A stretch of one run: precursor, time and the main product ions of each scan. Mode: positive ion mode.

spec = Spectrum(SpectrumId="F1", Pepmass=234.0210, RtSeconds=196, peak_mz=np.array([234.0243, 219.0763, 219.0375, 218.0826, 216.1023, 216.0655, 210.0858, 209.0608, 206.1268, 195.0863, 193.0081, 188.0708, 176.0694, 149.0197]), y=np.array([38, 55, 27, 46, 31, 80, 24, 50, 28, 100, 27, 52, 29, 34]))

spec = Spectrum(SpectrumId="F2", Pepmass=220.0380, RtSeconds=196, peak_mz=np.array([204.0746, 203.1160, 203.0396, 202.0816, 202.0482, 201.0766, 201.0463, 195.0905, 194.0823, 181.0740, 179.0280, 176.0638, 164.0692, 148.0711]), y=np.array([48, 40, 28, 80, 31, 54, 35, 28, 27, 100, 56, 28, 27, 35]))

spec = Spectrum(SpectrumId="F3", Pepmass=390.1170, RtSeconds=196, peak_mz=np.array([375.1721, 374.1702, 374.1417, 373.1035, 372.2148, 372.1456, 354.2047, 345.1628, 344.2226, 344.1617, 343.1313, 332.1861, 330.1497, 330.1236]), y=np.array([34, 29, 43, 32, 30, 90, 60, 39, 28, 50, 26, 100, 27, 38]))

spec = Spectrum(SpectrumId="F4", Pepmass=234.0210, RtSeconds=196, peak_mz=np.array([219.0682, 218.0875, 217.0692, 216.0643, 209.0587, 207.0926, 206.0782, 195.0885, 193.0476, 192.0542, 190.0862, 189.0536, 188.0686, 138.0634]), y=np.array([50, 54, 41, 73, 65, 54, 40, 100, 60, 39, 39, 43, 57, 46]))

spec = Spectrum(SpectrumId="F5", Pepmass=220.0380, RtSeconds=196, peak_mz=np.array([205.0681, 204.0609, 202.0871, 202.0526, 201.0488, 192.0578, 182.0806, 181.0761, 180.0814, 179.0331, 178.0210, 177.0743, 175.0605, 163.0806]), y=np.array([23, 28, 22, 16, 30, 22, 26, 100, 19, 20, 17, 21, 26, 16]))

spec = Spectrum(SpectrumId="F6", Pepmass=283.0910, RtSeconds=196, peak_mz=np.array([269.1222, 268.1220, 268.0948, 267.1145, 267.0765, 266.0803, 265.0470, 256.0980, 255.1196, 254.1156, 241.0945, 240.1004, 222.0896, 159.0932]), y=np.array([31, 60, 27, 25, 37, 100, 22, 67, 36, 21, 25, 69, 23, 42]))

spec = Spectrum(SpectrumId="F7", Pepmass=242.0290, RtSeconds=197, peak_mz=np.array([228.1039, 227.0914, 226.1186, 226.0870, 224.0747, 216.1008, 214.0838, 212.0747, 205.0095, 200.1005, 199.1076, 198.0893, 186.0921, 160.0770]), y=np.array([20, 30, 27, 85, 24, 31, 100, 19, 21, 21, 17, 35, 52, 61]))

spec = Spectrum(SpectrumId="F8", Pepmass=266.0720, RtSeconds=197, peak_mz=np.array([254.1043, 252.1020, 251.1145, 251.0831, 249.1255, 249.0979, 239.0807, 238.0807, 237.0633, 226.0893, 226.0750, 223.0930, 223.0788, 181.0754]), y=np.array([72, 21, 22, 22, 17, 38, 30, 19, 16, 27, 18, 17, 34, 100]))

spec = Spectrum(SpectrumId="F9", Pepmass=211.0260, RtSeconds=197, peak_mz=np.array([199.0612, 196.0774, 195.0919, 193.0736, 193.0486, 186.0950, 185.0619, 184.1017, 184.0766, 183.0759, 169.0726, 168.0756, 167.0717, 145.0761]), y=np.array([14, 24, 17, 100, 13, 13, 18, 20, 51, 17, 27, 21, 13, 19]))

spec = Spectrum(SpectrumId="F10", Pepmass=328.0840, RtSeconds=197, peak_mz=np.array([314.0980, 312.1271, 312.0981, 311.1414, 310.1545, 310.1410, 310.1066, 285.1631, 284.1307, 282.1114, 271.1147, 270.1100, 268.0916, 256.0977]), y=np.array([53, 91, 31, 100, 29, 40, 65, 29, 56, 33, 41, 44, 45, 42]))

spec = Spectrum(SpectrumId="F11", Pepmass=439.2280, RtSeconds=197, peak_mz=np.array([439.2229, 424.1755, 424.1388, 423.1639, 422.1983, 422.1606, 422.1170, 421.1802, 420.1895, 420.1425, 406.1325, 381.1161, 248.1488, 144.1047]), y=np.array([85, 80, 72, 100, 36, 74, 38, 84, 47, 53, 37, 32, 61, 33]))

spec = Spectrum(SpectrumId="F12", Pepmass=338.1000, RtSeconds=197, peak_mz=np.array([338.0992, 324.1209, 324.0849, 323.1370, 323.1023, 322.1514, 322.1187, 322.1003, 321.1156, 309.1255, 304.1349, 296.0855, 294.1096, 163.0376]), y=np.array([100, 11, 11, 19, 19, 10, 17, 19, 11, 11, 10, 10, 15, 28]))

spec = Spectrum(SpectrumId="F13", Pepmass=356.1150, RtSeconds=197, peak_mz=np.array([356.1121, 342.1326, 342.0967, 340.1270, 339.1349, 338.1443, 338.1220, 338.0958, 317.0681, 298.0402, 296.1274, 217.1264, 216.1245, 159.0645]), y=np.array([100, 20, 22, 66, 18, 42, 37, 39, 22, 19, 27, 17, 67, 33]))

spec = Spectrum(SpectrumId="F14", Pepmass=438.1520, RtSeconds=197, peak_mz=np.array([424.1352, 423.1460, 422.1629, 422.1205, 421.1783, 421.1399, 420.1872, 420.1486, 420.1149, 419.1607, 378.1522, 378.1311, 377.0975, 300.0788]), y=np.array([46, 84, 100, 36, 25, 68, 24, 71, 36, 38, 29, 25, 51, 27]))

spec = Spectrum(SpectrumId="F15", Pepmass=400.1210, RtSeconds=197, peak_mz=np.array([386.1833, 386.1304, 385.1426, 384.1820, 384.1448, 383.1602, 383.1350, 382.1670, 382.1518, 382.1306, 354.1424, 324.1190, 320.0338, 297.1699]), y=np.array([37, 52, 62, 42, 52, 43, 40, 40, 36, 100, 33, 33, 41, 35]))

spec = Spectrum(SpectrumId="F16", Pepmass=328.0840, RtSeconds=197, peak_mz=np.array([313.1161, 312.1209, 312.0896, 311.1437, 311.1058, 310.1432, 310.1276, 310.1064, 288.1171, 285.1279, 284.1255, 282.1060, 270.1125, 256.0887]), y=np.array([40, 100, 83, 47, 36, 43, 36, 71, 49, 37, 35, 36, 46, 49]))

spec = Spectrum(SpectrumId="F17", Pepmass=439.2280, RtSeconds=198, peak_mz=np.array([439.2250, 424.1606, 424.1414, 424.1252, 423.1761, 422.1704, 422.1145, 421.1216, 420.1671, 420.1302, 382.1333, 378.1237, 188.1355, 148.0712]), y=np.array([100, 41, 65, 49, 45, 87, 58, 52, 38, 66, 38, 35, 37, 36]))

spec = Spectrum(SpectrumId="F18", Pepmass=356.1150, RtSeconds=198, peak_mz=np.array([356.1107, 342.1445, 341.1509, 340.1552, 340.1205, 339.1021, 338.1428, 337.1700, 314.1386, 312.1134, 298.1057, 298.0456, 220.0953, 216.1252]), y=np.array([100, 12, 19, 20, 26, 14, 28, 13, 12, 14, 12, 41, 11, 22]))

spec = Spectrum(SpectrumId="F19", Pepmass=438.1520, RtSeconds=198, peak_mz=np.array([438.1557, 424.1385, 423.1611, 423.1216, 422.1689, 422.1301, 420.1434, 420.1043, 419.1441, 395.1130, 392.1532, 391.1539, 244.0983, 178.0882]), y=np.array([100, 7, 14, 12, 21, 12, 22, 7, 10, 7, 7, 6, 7, 10]))

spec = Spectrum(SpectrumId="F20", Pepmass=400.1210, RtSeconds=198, peak_mz=np.array([386.1649, 385.1447, 384.1879, 384.1662, 384.1357, 384.1066, 383.1456, 382.1723, 382.1414, 381.1539, 354.1292, 353.1592, 296.0888, 278.1375]), y=np.array([88, 60, 49, 57, 100, 77, 60, 57, 95, 50, 68, 50, 50, 56]))

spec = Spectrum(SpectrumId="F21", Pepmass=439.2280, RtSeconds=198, peak_mz=np.array([439.2245, 424.1618, 424.1318, 423.1912, 423.1611, 423.1232, 422.1726, 422.1521, 421.1871, 420.1550, 420.1134, 410.1256, 364.0926, 270.0825]), y=np.array([100, 46, 43, 40, 34, 51, 47, 29, 37, 46, 68, 28, 28, 30]))

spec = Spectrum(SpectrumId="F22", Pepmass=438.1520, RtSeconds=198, peak_mz=np.array([438.1558, 423.1524, 422.1591, 422.1097, 421.2111, 420.1851, 420.1405, 420.1049, 404.1178, 397.1475, 392.1491, 378.1136, 364.1179, 185.0714]), y=np.array([100, 8, 15, 10, 10, 9, 18, 15, 9, 12, 14, 8, 9, 11]))

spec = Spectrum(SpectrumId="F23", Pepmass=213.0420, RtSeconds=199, peak_mz=np.array([199.0825, 199.0618, 198.0861, 196.0775, 188.0683, 186.0929, 185.1083, 185.0694, 184.0724, 172.0729, 171.0670, 170.0613, 168.0780, 154.0771]), y=np.array([59, 45, 60, 71, 46, 93, 56, 47, 100, 49, 51, 51, 46, 53]))

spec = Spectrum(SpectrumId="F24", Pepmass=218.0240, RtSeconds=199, peak_mz=np.array([202.0770, 202.0532, 201.0673, 190.1107, 190.0844, 179.0309, 177.0117, 176.0685, 174.0916, 172.0756, 162.0910, 136.0752, 136.0620, 95.0469]), y=np.array([23, 17, 30, 27, 98, 25, 35, 29, 21, 29, 100, 53, 18, 20]))

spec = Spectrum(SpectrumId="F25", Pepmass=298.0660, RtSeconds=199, peak_mz=np.array([282.1114, 282.0764, 280.1315, 280.0997, 270.1099, 269.0755, 256.0949, 255.0907, 254.1090, 254.0844, 251.0694, 240.0996, 216.9597, 187.0424]), y=np.array([85, 59, 42, 100, 80, 60, 97, 88, 89, 80, 71, 45, 50, 75]))

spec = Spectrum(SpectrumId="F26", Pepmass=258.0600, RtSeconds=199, peak_mz=np.array([242.0808, 240.1175, 240.1005, 240.0645, 230.1182, 230.0819, 218.0742, 216.1061, 216.0925, 215.0820, 212.1053, 211.0749, 202.0872, 188.0686]), y=np.array([88, 29, 47, 31, 35, 100, 29, 54, 51, 40, 41, 36, 32, 32]))

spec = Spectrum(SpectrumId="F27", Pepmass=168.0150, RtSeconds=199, peak_mz=np.array([166.0633, 143.0758, 143.0484, 142.0748, 142.0630, 141.0713, 141.0607, 140.0499, 139.0555, 131.0590, 127.0572, 126.0484, 126.0394, 78.0362]), y=np.array([22, 21, 36, 21, 81, 100, 72, 29, 27, 28, 44, 22, 32, 20]))

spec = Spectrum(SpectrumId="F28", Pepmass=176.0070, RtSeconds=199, peak_mz=np.array([161.0409, 158.0598, 151.0557, 149.0586, 148.0769, 147.0718, 147.0595, 147.0437, 146.0776, 133.0525, 132.0675, 132.0453, 130.0689, 104.0504]), y=np.array([83, 51, 44, 100, 80, 85, 41, 89, 43, 41, 50, 51, 57, 56]))

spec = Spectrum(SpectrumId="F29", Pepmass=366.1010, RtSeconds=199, peak_mz=np.array([352.1105, 351.1446, 351.0875, 350.1525, 350.1290, 350.0996, 349.1519, 349.1258, 348.1359, 348.1177, 347.1583, 338.1346, 324.1648, 324.1215]), y=np.array([51, 100, 34, 36, 48, 84, 33, 75, 43, 69, 37, 30, 37, 41]))

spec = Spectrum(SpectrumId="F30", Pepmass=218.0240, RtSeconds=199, peak_mz=np.array([203.1116, 202.0840, 202.0500, 201.1007, 201.0717, 201.0504, 200.0729, 190.0848, 178.0851, 178.0228, 177.0121, 175.0887, 162.0883, 136.0791]), y=np.array([51, 67, 42, 33, 42, 53, 73, 68, 34, 34, 33, 100, 52, 35]))

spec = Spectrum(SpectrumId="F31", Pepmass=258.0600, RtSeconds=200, peak_mz=np.array([244.0608, 242.1102, 242.0806, 242.0470, 240.1032, 240.0594, 230.1159, 229.0911, 226.0877, 218.0800, 216.1006, 214.0855, 212.1082, 160.0746]), y=np.array([55, 67, 100, 48, 88, 77, 84, 45, 50, 40, 85, 60, 52, 68]))

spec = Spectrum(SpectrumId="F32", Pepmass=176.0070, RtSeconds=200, peak_mz=np.array([161.0790, 160.0434, 158.0598, 151.0527, 150.0582, 149.0569, 148.0780, 148.0282, 147.0575, 147.0413, 146.0578, 135.0618, 134.0594, 89.0354]), y=np.array([26, 33, 44, 39, 64, 29, 65, 26, 25, 35, 32, 37, 100, 34]))

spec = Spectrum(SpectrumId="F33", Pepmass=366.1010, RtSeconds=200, peak_mz=np.array([352.1538, 352.1112, 351.1373, 350.1535, 350.0936, 349.1617, 349.1254, 348.1500, 348.1252, 325.1093, 324.1076, 323.1377, 322.1468, 216.0591]), y=np.array([30, 80, 34, 37, 100, 38, 64, 49, 47, 42, 34, 33, 36, 35]))

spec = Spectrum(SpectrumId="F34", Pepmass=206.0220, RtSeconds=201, peak_mz=np.array([193.0788, 193.0657, 190.0674, 189.0574, 188.0688, 178.0860, 177.0731, 165.0661, 165.0461, 165.0192, 164.0636, 161.0778, 161.0594, 160.0761]), y=np.array([34, 12, 13, 15, 77, 100, 17, 15, 14, 24, 23, 11, 12, 34]))

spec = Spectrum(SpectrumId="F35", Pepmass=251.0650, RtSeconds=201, peak_mz=np.array([251.0612, 236.0910, 234.1495, 234.0936, 233.1207, 233.1054, 226.0867, 224.1102, 223.0730, 221.1027, 208.1009, 207.0876, 191.1190, 182.0822]), y=np.array([100, 20, 19, 19, 20, 22, 61, 24, 27, 22, 35, 21, 46, 43]))

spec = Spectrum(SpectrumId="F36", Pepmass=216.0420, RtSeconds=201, peak_mz=np.array([201.0743, 200.0695, 199.0788, 198.0559, 190.0906, 189.0561, 188.1100, 188.0726, 177.0095, 176.0695, 174.0567, 173.0586, 172.0743, 160.0774]), y=np.array([64, 100, 86, 45, 57, 52, 53, 91, 47, 41, 69, 47, 79, 42]))

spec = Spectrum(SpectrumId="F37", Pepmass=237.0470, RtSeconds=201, peak_mz=np.array([225.0791, 223.0869, 220.0705, 218.0836, 212.1084, 212.0714, 211.0913, 211.0715, 210.0917, 197.0824, 195.0875, 195.0611, 176.0747, 141.0710]), y=np.array([31, 44, 30, 27, 29, 55, 32, 60, 41, 36, 100, 56, 30, 31]))

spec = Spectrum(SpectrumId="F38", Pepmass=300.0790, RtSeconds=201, peak_mz=np.array([286.1026, 284.1284, 284.0903, 283.1332, 283.1084, 282.1117, 281.1262, 258.1134, 257.1160, 256.1058, 254.0823, 242.0805, 241.1005, 240.1007]), y=np.array([37, 75, 92, 37, 36, 100, 32, 43, 35, 41, 59, 49, 59, 38]))

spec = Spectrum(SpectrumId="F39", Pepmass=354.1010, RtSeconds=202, peak_mz=np.array([340.1537, 340.1148, 339.1386, 338.1565, 338.1354, 338.1039, 337.1555, 337.1118, 336.1230, 326.1405, 311.0979, 310.1422, 309.1222, 308.1305]), y=np.array([52, 37, 49, 31, 100, 59, 54, 27, 55, 34, 31, 26, 31, 49]))

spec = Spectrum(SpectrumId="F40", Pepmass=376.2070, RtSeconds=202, peak_mz=np.array([376.2025, 361.1105, 360.1396, 359.1404, 358.1687, 358.1426, 358.1249, 358.1012, 357.1534, 344.1342, 344.1075, 343.1025, 336.1431, 333.0967]), y=np.array([100, 43, 82, 30, 57, 43, 36, 43, 47, 32, 32, 36, 31, 37]))

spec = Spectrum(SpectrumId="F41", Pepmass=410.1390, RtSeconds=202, peak_mz=np.array([395.1468, 394.1838, 394.1583, 394.1262, 394.0979, 393.1513, 392.1494, 392.1125, 391.1714, 367.1096, 364.1172, 352.1658, 352.1160, 336.1327]), y=np.array([68, 52, 54, 84, 45, 79, 47, 100, 65, 45, 47, 50, 57, 63]))

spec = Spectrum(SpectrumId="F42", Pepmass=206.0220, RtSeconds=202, peak_mz=np.array([204.0801, 188.0695, 181.0745, 181.0517, 180.0949, 180.0815, 179.0882, 178.0863, 166.0518, 165.0112, 164.0686, 164.0505, 163.0423, 162.0847]), y=np.array([3, 3, 4, 7, 3, 3, 15, 100, 3, 3, 5, 4, 4, 5]))

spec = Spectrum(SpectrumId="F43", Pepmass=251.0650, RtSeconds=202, peak_mz=np.array([238.0709, 236.0952, 236.0703, 235.1041, 234.1129, 234.0851, 226.0987, 226.0816, 225.0969, 224.1099, 223.0717, 222.0828, 210.0654, 208.0776]), y=np.array([41, 55, 42, 49, 48, 37, 51, 83, 100, 34, 38, 38, 34, 43]))

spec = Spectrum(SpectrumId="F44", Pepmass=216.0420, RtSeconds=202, peak_mz=np.array([216.0402, 201.0610, 201.0444, 200.0704, 199.0954, 189.1051, 188.1043, 188.0757, 187.0932, 177.0571, 173.0801, 162.0898, 146.0598, 145.0754]), y=np.array([56, 66, 73, 91, 55, 68, 50, 75, 100, 49, 64, 99, 52, 83]))

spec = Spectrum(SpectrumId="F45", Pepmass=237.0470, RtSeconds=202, peak_mz=np.array([223.0669, 222.0819, 222.0574, 220.0780, 219.0300, 212.0776, 211.0810, 210.0849, 196.0937, 195.0893, 195.0750, 182.0801, 168.0685, 167.0764]), y=np.array([82, 54, 72, 58, 69, 88, 100, 52, 81, 99, 77, 52, 52, 57]))

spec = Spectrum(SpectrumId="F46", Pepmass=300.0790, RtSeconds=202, peak_mz=np.array([300.0758, 285.0844, 284.1295, 284.0956, 284.0565, 282.1129, 282.0717, 272.1343, 256.1020, 254.1226, 242.0788, 241.0985, 229.1002, 226.0867]), y=np.array([100, 24, 77, 30, 24, 77, 40, 29, 24, 31, 25, 22, 19, 21]))

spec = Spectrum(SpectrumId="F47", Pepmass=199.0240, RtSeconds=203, peak_mz=np.array([184.0735, 183.0902, 183.0679, 181.0723, 174.0914, 172.0753, 171.0948, 171.0730, 171.0536, 170.0853, 170.0670, 170.0576, 159.0666, 158.0593]), y=np.array([50, 34, 57, 49, 36, 100, 30, 50, 37, 48, 64, 33, 28, 34]))

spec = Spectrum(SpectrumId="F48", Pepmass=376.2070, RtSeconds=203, peak_mz=np.array([376.2067, 362.1333, 361.1543, 361.1277, 361.1049, 360.1467, 360.1211, 360.0912, 358.1316, 358.1002, 334.1058, 319.0792, 316.1187, 269.0770]), y=np.array([100, 48, 24, 33, 25, 26, 26, 40, 48, 22, 22, 40, 21, 22]))

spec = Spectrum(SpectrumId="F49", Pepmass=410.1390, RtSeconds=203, peak_mz=np.array([395.1591, 395.1320, 394.1952, 394.1593, 394.1310, 393.1782, 393.1445, 392.1563, 392.1133, 380.1435, 366.1528, 351.1375, 303.0989, 242.0812]), y=np.array([40, 56, 37, 69, 51, 43, 77, 100, 63, 40, 81, 52, 52, 56]))

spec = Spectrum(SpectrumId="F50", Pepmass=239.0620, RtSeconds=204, peak_mz=np.array([224.0733, 222.1106, 221.1076, 219.0920, 214.0864, 210.1089, 209.1075, 208.0987, 206.0837, 195.0897, 182.0836]), y=np.array([12, 9, 89, 12, 11, 18, 100, 22, 32, 11, 17]))

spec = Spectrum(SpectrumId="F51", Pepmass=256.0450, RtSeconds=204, peak_mz=np.array([242.1165, 240.1028, 239.0833, 238.0824, 237.0908, 229.0939, 228.1015, 227.0943, 226.0857, 215.0880, 214.0875, 212.1019, 212.0746, 197.0840]), y=np.array([65, 63, 75, 80, 64, 99, 100, 61, 79, 64, 78, 58, 59, 51]))

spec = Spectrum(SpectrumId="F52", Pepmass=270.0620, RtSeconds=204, peak_mz=np.array([256.0991, 255.1130, 255.0822, 254.1079, 254.0812, 252.0995, 243.0810, 242.1180, 242.0840, 230.0845, 229.0946, 228.1028, 226.0860, 210.0878]), y=np.array([41, 43, 58, 100, 68, 67, 32, 74, 31, 55, 41, 46, 53, 34]))

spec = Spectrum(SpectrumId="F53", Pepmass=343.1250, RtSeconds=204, peak_mz=np.array([343.1286, 328.1173, 327.1434, 327.1108, 326.1492, 326.1268, 326.0973, 325.1299, 324.1231, 314.1376, 287.0913, 286.1051, 282.1119, 150.0914]), y=np.array([100, 14, 11, 14, 15, 15, 22, 15, 36, 11, 12, 12, 19, 35]))

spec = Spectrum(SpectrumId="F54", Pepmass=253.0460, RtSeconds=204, peak_mz=np.array([253.0441, 238.0897, 237.0739, 234.1447, 234.1109, 226.0879, 223.0707, 214.0849, 213.0764, 212.0651, 211.1006, 210.0583, 207.0914, 206.1526]), y=np.array([29, 60, 39, 77, 100, 52, 33, 42, 36, 73, 34, 31, 30, 83]))

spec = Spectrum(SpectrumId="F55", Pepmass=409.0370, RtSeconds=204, peak_mz=np.array([394.1666, 394.1220, 393.1942, 393.1418, 393.1086, 392.1858, 392.1513, 392.1151, 391.1708, 391.1320, 390.1690, 390.1333, 368.1131, 334.1089]), y=np.array([48, 79, 33, 92, 34, 53, 100, 84, 52, 86, 59, 55, 38, 44]))

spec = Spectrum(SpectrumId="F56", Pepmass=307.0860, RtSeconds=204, peak_mz=np.array([293.0979, 292.1259, 292.0918, 291.1028, 290.0927, 289.1470, 281.0996, 281.0756, 279.1149, 266.1128, 262.0962, 253.1044, 246.1180, 204.0997]), y=np.array([43, 43, 41, 39, 33, 46, 51, 33, 43, 37, 35, 39, 36, 100]))

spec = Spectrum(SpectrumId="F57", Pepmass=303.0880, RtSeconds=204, peak_mz=np.array([303.0921, 288.1329, 287.1054, 286.1468, 286.1104, 285.1217, 284.1270, 284.0905, 274.1489, 263.0141, 260.1266, 260.0942, 256.1016, 219.0242]), y=np.array([76, 23, 22, 31, 35, 23, 32, 44, 22, 100, 21, 32, 29, 42]))

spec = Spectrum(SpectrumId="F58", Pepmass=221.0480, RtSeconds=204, peak_mz=np.array([219.0921, 207.0929, 206.0823, 206.0653, 205.0548, 204.0684, 197.1052, 195.0941, 195.0739, 193.0488, 192.0866, 178.0839, 177.0535, 165.0700]), y=np.array([26, 11, 100, 14, 24, 20, 12, 21, 18, 15, 12, 13, 43, 11]))

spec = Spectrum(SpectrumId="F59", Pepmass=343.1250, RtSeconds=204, peak_mz=np.array([328.1114, 327.1430, 327.0936, 326.1347, 326.1041, 325.1222, 324.1263, 324.1115, 305.1170, 302.1136, 287.0974, 286.1172, 285.1265, 282.1154]), y=np.array([56, 55, 77, 97, 96, 91, 90, 71, 60, 60, 100, 67, 51, 86]))

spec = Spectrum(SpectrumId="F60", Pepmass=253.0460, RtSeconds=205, peak_mz=np.array([253.0494, 238.0844, 234.1456, 234.1159, 234.1009, 227.0773, 226.0885, 225.1040, 214.0888, 213.0818, 212.0697, 211.0963, 206.1546, 197.0853]), y=np.array([100, 80, 81, 65, 47, 82, 72, 62, 47, 48, 48, 66, 48, 50]))

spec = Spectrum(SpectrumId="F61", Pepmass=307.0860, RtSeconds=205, peak_mz=np.array([292.1349, 292.1046, 290.0803, 288.1240, 268.0995, 267.1219, 267.0867, 266.0775, 265.0944, 265.0267, 260.1290, 246.1121, 204.0991, 186.0972]), y=np.array([57, 71, 100, 72, 44, 49, 87, 43, 59, 58, 46, 51, 48, 44]))

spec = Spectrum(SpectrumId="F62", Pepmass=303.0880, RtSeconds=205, peak_mz=np.array([303.0840, 290.0826, 288.1344, 286.1422, 285.1187, 284.1323, 284.0826, 274.0978, 263.0125, 260.0918, 244.1042, 243.1124, 242.0789, 216.1295]), y=np.array([100, 29, 30, 41, 45, 33, 28, 21, 84, 39, 25, 30, 25, 26]))

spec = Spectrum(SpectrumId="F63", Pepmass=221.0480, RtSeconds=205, peak_mz=np.array([206.0838, 205.0519, 204.0623, 202.0527, 196.0710, 187.0790, 181.0757, 181.0518, 180.0588, 179.9968, 177.0821, 177.0531, 176.0724, 166.0468]), y=np.array([90, 100, 60, 49, 48, 45, 43, 45, 39, 41, 38, 67, 43, 42]))

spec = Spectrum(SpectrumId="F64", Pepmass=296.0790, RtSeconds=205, peak_mz=np.array([282.1085, 282.0754, 280.0953, 279.1098, 279.0634, 269.0834, 255.0755, 254.0804, 252.0941, 251.0709, 237.0607, 223.0715, 216.9569, 187.0409]), y=np.array([37, 49, 79, 49, 32, 100, 34, 39, 36, 40, 37, 31, 39, 29]))

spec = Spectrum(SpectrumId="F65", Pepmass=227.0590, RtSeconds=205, peak_mz=np.array([214.0726, 212.0693, 212.0318, 210.0876, 202.0829, 200.0740, 199.0825, 199.0661, 198.0894, 189.0176, 188.0699, 186.0909, 184.0744, 159.0909]), y=np.array([40, 47, 45, 41, 100, 48, 46, 43, 66, 41, 49, 50, 33, 59]))

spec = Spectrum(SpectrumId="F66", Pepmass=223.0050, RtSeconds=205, peak_mz=np.array([210.0722, 208.0748, 207.1079, 207.0756, 205.0506, 199.0740, 198.1013, 196.0767, 195.0833, 194.0974, 182.0583, 177.0536, 167.0744, 133.0493]), y=np.array([47, 98, 39, 47, 56, 70, 39, 100, 37, 44, 72, 87, 35, 55]))

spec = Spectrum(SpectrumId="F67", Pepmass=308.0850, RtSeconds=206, peak_mz=np.array([308.0890, 293.1003, 292.0978, 291.1115, 290.0871, 282.1083, 280.0943, 279.0994, 267.1086, 266.0936, 264.1038, 263.0987, 262.0837, 251.0628]), y=np.array([100, 15, 14, 21, 22, 10, 12, 10, 13, 13, 12, 10, 13, 11]))

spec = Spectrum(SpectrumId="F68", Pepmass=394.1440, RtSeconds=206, peak_mz=np.array([380.1434, 379.1454, 378.1713, 378.1245, 378.0887, 377.1551, 377.1295, 376.1201, 352.1117, 334.1320, 262.1295, 211.0782, 177.0566, 145.0289]), y=np.array([61, 88, 89, 59, 74, 76, 55, 95, 63, 56, 62, 53, 54, 100]))

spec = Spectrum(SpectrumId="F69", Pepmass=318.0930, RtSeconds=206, peak_mz=np.array([304.1158, 302.1355, 302.0927, 301.1579, 301.1184, 300.1210, 300.0907, 299.1099, 274.1103, 260.0921, 258.1117, 257.0966, 240.1061, 174.0557]), y=np.array([33, 41, 36, 47, 31, 100, 28, 29, 44, 42, 60, 28, 28, 31]))

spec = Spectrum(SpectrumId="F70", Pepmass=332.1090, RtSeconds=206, peak_mz=np.array([317.1521, 317.1249, 316.1557, 316.1168, 315.1149, 315.0961, 314.1390, 314.1023, 313.1193, 300.1269, 292.0775, 289.1503, 289.0937, 286.1335]), y=np.array([33, 52, 42, 53, 37, 32, 100, 54, 49, 43, 30, 42, 41, 33]))

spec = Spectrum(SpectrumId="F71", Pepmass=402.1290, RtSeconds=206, peak_mz=np.array([387.1441, 386.1877, 386.1581, 386.1347, 386.1082, 385.1731, 385.1439, 384.1804, 384.1492, 384.1274, 384.0990, 383.1375, 360.1636, 219.1012]), y=np.array([70, 45, 53, 44, 34, 58, 37, 49, 78, 100, 35, 41, 41, 36]))

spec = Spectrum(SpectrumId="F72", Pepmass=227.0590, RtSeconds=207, peak_mz=np.array([213.0764, 212.0305, 210.0553, 209.0735, 202.0831, 201.1068, 200.1062, 200.0700, 198.0903, 198.0603, 188.0713, 187.0924, 186.0848, 184.0783]), y=np.array([44, 38, 49, 39, 48, 43, 45, 74, 49, 43, 38, 40, 64, 100]))

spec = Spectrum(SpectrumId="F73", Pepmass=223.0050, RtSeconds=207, peak_mz=np.array([209.0753, 208.0733, 207.1129, 207.0938, 206.0843, 198.0948, 197.0742, 196.0770, 181.0618, 180.0851, 178.0871, 165.0682, 164.0786, 163.0871]), y=np.array([37, 50, 82, 32, 40, 97, 45, 61, 100, 87, 57, 75, 38, 71]))

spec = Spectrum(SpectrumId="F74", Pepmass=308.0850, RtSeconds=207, peak_mz=np.array([294.1103, 293.1248, 292.1480, 292.1177, 292.0892, 291.1165, 289.1105, 267.1100, 266.0779, 264.0880, 251.0696, 248.0925, 203.0806, 176.0700]), y=np.array([69, 66, 79, 72, 73, 63, 73, 58, 74, 92, 100, 59, 67, 62]))

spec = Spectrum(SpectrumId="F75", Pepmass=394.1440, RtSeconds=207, peak_mz=np.array([380.1490, 379.1648, 379.1285, 378.1468, 378.1240, 377.1846, 377.1622, 376.1645, 376.1335, 352.1638, 350.1376, 349.1430, 348.1363, 336.1210]), y=np.array([96, 57, 49, 94, 64, 47, 62, 61, 100, 41, 53, 48, 46, 64]))

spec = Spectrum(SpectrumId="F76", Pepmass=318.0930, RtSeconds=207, peak_mz=np.array([318.0896, 302.1125, 301.1240, 300.1230, 300.1012, 299.1082, 292.0952, 286.1019, 272.1292, 260.0912, 253.0646, 164.0400, 163.0392, 145.0309]), y=np.array([57, 17, 18, 16, 14, 11, 12, 17, 18, 13, 14, 12, 100, 15]))

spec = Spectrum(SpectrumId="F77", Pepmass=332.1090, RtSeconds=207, peak_mz=np.array([332.1111, 316.1163, 315.1265, 315.1008, 314.1390, 314.1199, 314.0887, 313.1327, 313.1089, 300.1217, 286.1083, 273.0888, 273.0673, 272.0934]), y=np.array([100, 30, 12, 9, 29, 11, 10, 9, 14, 22, 11, 9, 9, 10]))

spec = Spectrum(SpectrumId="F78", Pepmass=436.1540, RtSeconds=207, peak_mz=np.array([421.1629, 420.1786, 420.1570, 420.1353, 420.0928, 419.1590, 417.1449, 408.1475, 404.1401, 394.1322, 393.2490, 377.1133, 375.2373, 357.2285]), y=np.array([33, 49, 33, 59, 37, 76, 60, 37, 44, 48, 100, 40, 86, 34]))

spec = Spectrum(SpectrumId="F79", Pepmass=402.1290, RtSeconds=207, peak_mz=np.array([387.1725, 386.1731, 386.1460, 386.1152, 385.1685, 385.1442, 385.1240, 384.1873, 384.1396, 360.1467, 359.1643, 357.1519, 356.1497, 314.1154]), y=np.array([45, 33, 72, 45, 33, 37, 42, 48, 100, 41, 33, 36, 34, 41]))

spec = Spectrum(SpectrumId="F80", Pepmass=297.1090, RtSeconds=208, peak_mz=np.array([282.1375, 282.1053, 282.0710, 281.1305, 279.0677, 270.1134, 269.0762, 268.0970, 256.0965, 255.0842, 240.0993, 216.9540, 176.0734, 173.1090]), y=np.array([100, 40, 60, 36, 77, 44, 45, 57, 53, 56, 50, 61, 43, 78]))

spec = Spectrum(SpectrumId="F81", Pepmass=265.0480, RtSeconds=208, peak_mz=np.array([265.0461, 253.0991, 250.0808, 249.1001, 240.0621, 237.1014, 224.0960, 223.0858, 222.0786, 211.0874, 207.0877, 206.0841, 169.0746, 167.0565]), y=np.array([24, 12, 12, 64, 10, 15, 12, 100, 13, 29, 11, 10, 12, 15]))

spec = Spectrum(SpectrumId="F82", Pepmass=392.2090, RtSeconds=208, peak_mz=np.array([378.1205, 377.1480, 376.1484, 376.1153, 376.0911, 375.1748, 375.1268, 374.2338, 374.1465, 360.1239, 349.1288, 201.0849, 177.0543, 163.0393]), y=np.array([67, 65, 100, 68, 36, 60, 39, 69, 72, 47, 43, 45, 38, 38]))

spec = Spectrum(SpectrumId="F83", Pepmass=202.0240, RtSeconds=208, peak_mz=np.array([187.0673, 186.0842, 185.0753, 184.0826, 184.0727, 183.0547, 174.0900, 174.0582, 164.0576, 161.0617, 160.0734, 159.0683, 148.0734, 146.0577]), y=np.array([34, 31, 35, 39, 100, 44, 79, 48, 43, 35, 97, 81, 40, 47]))

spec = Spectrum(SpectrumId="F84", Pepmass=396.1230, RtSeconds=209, peak_mz=np.array([381.1452, 380.1547, 380.1129, 379.1659, 378.1400, 378.1158, 377.1723, 377.1422, 368.1477, 352.1444, 339.1072, 338.1349, 336.1071, 322.1048]), y=np.array([50, 75, 51, 52, 100, 69, 39, 45, 40, 41, 46, 44, 49, 35]))

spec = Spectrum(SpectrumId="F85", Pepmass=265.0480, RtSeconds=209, peak_mz=np.array([265.0471, 250.1070, 249.1024, 238.0850, 237.0982, 224.0953, 223.0852, 222.0802, 221.1042, 211.0842, 207.0939, 206.0836, 169.0776, 167.0622]), y=np.array([10, 11, 45, 5, 6, 10, 100, 5, 7, 21, 10, 8, 7, 6]))

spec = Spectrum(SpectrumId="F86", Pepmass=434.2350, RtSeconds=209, peak_mz=np.array([434.2331, 419.1752, 419.1302, 418.1823, 418.1562, 418.1280, 417.2464, 417.1801, 417.1461, 416.2415, 416.1720, 416.1497, 415.1389, 244.0981]), y=np.array([100, 40, 30, 27, 36, 24, 25, 33, 50, 30, 46, 44, 29, 29]))

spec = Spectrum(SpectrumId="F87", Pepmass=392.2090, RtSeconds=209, peak_mz=np.array([377.1129, 376.1487, 376.1172, 375.1386, 375.1169, 374.1651, 363.1423, 355.1823, 352.1578, 351.1245, 350.1347, 334.1151, 177.0560, 145.0267]), y=np.array([96, 100, 54, 44, 44, 50, 44, 52, 45, 47, 62, 47, 50, 42]))

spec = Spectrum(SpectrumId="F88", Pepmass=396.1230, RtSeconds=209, peak_mz=np.array([382.1519, 382.1121, 381.1485, 380.1526, 380.1212, 379.1529, 379.1262, 379.1028, 378.1619, 378.1316, 355.1868, 354.1336, 353.1467, 190.0878]), y=np.array([45, 46, 72, 100, 76, 59, 49, 38, 41, 72, 74, 43, 42, 42]))

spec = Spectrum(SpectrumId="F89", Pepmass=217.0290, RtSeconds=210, peak_mz=np.array([202.0599, 201.0718, 200.1096, 200.0750, 199.0741, 191.0788, 181.0543, 179.0287, 175.0761, 174.0918, 174.0662, 172.0722, 171.0796, 157.0666]), y=np.array([73, 14, 17, 14, 32, 19, 17, 14, 100, 14, 14, 14, 19, 41]))

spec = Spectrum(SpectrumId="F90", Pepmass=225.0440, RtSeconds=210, peak_mz=np.array([213.0771, 212.0956, 208.0955, 207.0891, 199.0745, 198.0939, 198.0619, 193.0746, 185.0803, 184.0940, 183.0944, 182.0830, 181.0695, 172.0776]), y=np.array([20, 33, 23, 26, 20, 22, 22, 100, 22, 29, 46, 22, 20, 19]))

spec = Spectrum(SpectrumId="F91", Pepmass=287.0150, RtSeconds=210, peak_mz=np.array([272.1280, 272.0927, 271.1208, 270.1071, 270.0738, 268.0949, 268.0612, 260.1262, 244.0956, 243.0693, 242.1162, 242.0796, 240.1041, 234.0442]), y=np.array([100, 93, 91, 67, 64, 94, 77, 69, 79, 69, 72, 69, 71, 66]))

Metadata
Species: Lecanicillium psalliotae
MS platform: Xevo TQ MS
Study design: Pure cultures of the hyperparasitic fungus Lecanicillium psalliotae were grown on different solid substrates (oats, brown rice, white rice, coffee) to compare their metabolite profiles. Runs include blanks and a pooled QC.
Medium: coffee
Strain: H35
Title: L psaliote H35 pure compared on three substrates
